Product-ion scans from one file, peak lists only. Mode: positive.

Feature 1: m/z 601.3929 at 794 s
101.0613  41
121.0640  41
121.0658  38
163.0802  31
177.1294  40
207.1077  31
263.1676  38
601.3913  52
601.3952  48
601.3990  100

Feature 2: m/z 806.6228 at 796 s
146.1218  3
147.0593  3
199.1844  3
200.2385  100
200.2407  67
200.2430  34
201.2393  6
201.2415  14
201.2460  8
806.6259  3

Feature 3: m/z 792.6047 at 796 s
128.0886  4
128.1440  8
130.1608  100
131.1633  12
186.1720  3
546.4159  3
790.5806  3
792.5991  7

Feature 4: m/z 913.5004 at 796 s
600.4113  8
908.5627  10
911.3608  8
911.5183  10
911.5756  13
913.5042  100

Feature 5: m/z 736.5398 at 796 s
128.1440  10
128.1458  5
128.1476  3
130.1590  18
130.1608  100
130.1626  31
131.1633  7
131.1652  5
736.5427  4

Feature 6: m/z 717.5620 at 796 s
96.0880  7
112.1126  17
121.0988  9
155.1059  7
195.1019  13
195.1041  7
715.5131  7
717.5604  31
717.5646  100
717.5688  68

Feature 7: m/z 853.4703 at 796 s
95.0452  17
96.9216  2
174.9405  9
391.2010  8
717.0737  8
726.1197  11
851.4489  11
853.4744  100

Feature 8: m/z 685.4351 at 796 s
586.4300  2
608.3949  4
682.1870  6
685.4309  40
685.4350  100
685.4391  46
685.4433  54

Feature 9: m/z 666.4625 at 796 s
130.1590  26
270.3113  39
270.3295  42
353.3595  28
607.3858  31
607.3975  39
607.4091  43
629.3753  27
666.4623  68
666.4705  100

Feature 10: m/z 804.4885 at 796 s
105.0687  46
105.0703  48
105.0719  91
105.0784  46
106.0754  38
121.0658  41
804.4819  48
804.4865  48
804.4909  43
804.4954  100

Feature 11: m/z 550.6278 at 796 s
550.2792  1
550.4756  1
550.6240  46
550.6277  30
550.6314  37
550.6351  100
550.6388  32
550.8279  3
550.8502  1

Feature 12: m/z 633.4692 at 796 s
109.1028  8
130.1608  17
153.1675  8
631.3710  18
631.4902  15
633.4614  45
633.4653  45
633.4693  47
633.4733  100
633.4773  56

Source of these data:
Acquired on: timsTOF fleX
Run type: blank
Method: timsTOF fleX
Project: TIMSCONVERT Raw Data LC-TIMS-MS/MS MALDI-TIMS-qTOF-DD MAALDI-TIMS-qTOF-IMS
Repository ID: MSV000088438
